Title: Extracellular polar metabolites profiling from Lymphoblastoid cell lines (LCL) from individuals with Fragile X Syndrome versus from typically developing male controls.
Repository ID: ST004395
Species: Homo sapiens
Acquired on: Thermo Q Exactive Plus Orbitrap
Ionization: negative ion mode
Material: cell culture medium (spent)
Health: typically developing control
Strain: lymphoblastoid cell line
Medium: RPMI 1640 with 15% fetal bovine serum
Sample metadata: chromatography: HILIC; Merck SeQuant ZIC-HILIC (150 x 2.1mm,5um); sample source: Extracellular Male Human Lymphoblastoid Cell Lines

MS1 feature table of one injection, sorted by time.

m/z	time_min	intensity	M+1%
116.024	13.71	1.3e5	-
144.056	13.71	1.3e5	-
94.003	13.71	1.3e5	-
214.073	13.71	1.2e5	-
152.045	13.71	1.1e5	-
190.073	13.71	1.1e5	-
164.046	13.71	1.1e5	-
138.066	13.71	1.1e5	-
117.020	13.71	1.0e5	-
150.030	13.71	1.0e5	-
135.030	13.71	1.0e5	-
120.019	13.71	9.7e4	-
188.057	13.71	9.5e4	-
201.077	13.71	9.4e4	-
147.030	13.71	9.0e4	-
134.071	13.71	8.6e4	-
138.030	13.71	8.6e4	-
135.055	13.71	8.4e4	-
160.062	13.71	8.1e4	-
108.055	13.71	8.1e4	-
119.060	13.71	8.0e4	-
140.045	13.71	8.0e4	-
205.072	13.71	7.9e4	-
151.050	13.71	7.6e4	-
204.088	13.71	7.3e4	-
96.055	13.71	7.3e4	-
161.082	13.71	7.2e4	-
158.035	13.71	7.1e4	-
200.093	13.71	7.1e4	-
199.073	13.71	7.0e4	-
162.077	13.71	6.7e4	-
137.046	13.71	6.5e4	-
174.078	13.71	6.5e4	-
183.067	13.71	6.4e4	-
200.057	13.71	6.4e4	-
191.093	13.71	6.3e4	-
169.051	13.71	6.3e4	-
193.072	13.71	6.1e4	-
149.035	13.71	6.1e4	-
176.057	13.71	6.1e4	-
176.046	13.71	6.0e4	-
98.035	13.71	6.0e4	-
104.024	13.71	5.9e4	-
142.040	13.71	5.9e4	-
177.041	13.71	5.8e4	-
165.077	13.71	5.8e4	-
178.061	13.71	5.8e4	-
151.061	13.71	5.7e4	-
94.040	13.71	5.6e4	-
143.035	13.71	5.6e4	-
170.046	13.71	5.4e4	-
123.030	13.71	5.4e4	-
158.071	13.71	5.4e4	-
135.019	13.71	5.3e4	-
155.035	13.71	5.3e4	-
135.066	13.71	5.2e4	-
164.082	13.71	5.0e4	-
79.029	13.71	5.0e4	-
229.084	13.71	4.9e4	-
217.073	13.71	4.9e4	-
203.057	13.71	4.8e4	-
190.061	13.71	4.7e4	-
212.057	13.71	4.7e4	-
182.046	13.71	4.7e4	-
118.040	13.74	3.7e5	6
130.040	13.74	3.0e5	-
189.077	13.74	2.1e5	-
172.062	13.74	1.7e5	-
173.046	13.74	1.5e5	-
119.024	13.74	1.5e5	-
216.089	13.74	1.2e5	-
184.062	13.74	1.1e5	-
228.089	13.74	9.4e4	-
158.046	13.74	8.7e4	-
213.089	13.74	8.2e4	-
191.057	13.74	7.7e4	-
159.030	13.74	7.0e4	-
199.062	13.74	6.7e4	-
226.073	13.74	6.0e4	-
89.013	13.74	5.9e4	-
212.094	13.74	5.7e4	-
203.093	13.74	5.4e4	-
241.084	13.74	5.3e4	-
211.073	13.74	5.1e4	-
185.046	13.74	5.1e4	-
180.077	13.74	5.0e4	-
176.082	13.74	4.9e4	-
255.100	13.74	4.7e4	-
172.051	13.74	4.7e4	-
91.021	13.76	2.9e5	-
143.107	13.78	3.6e5	-
121.028	13.78	3.3e5	-
78.958	13.78	3.2e5	-
129.091	13.78	2.6e5	-
156.056	13.78	6.8e4	-
96.976	13.81	1.5e5	-
117.927	13.91	4.3e5	-
91.029	13.93	3.5e5	-
90.932	13.93	2.0e5	-
96.976	13.93	1.6e5	-
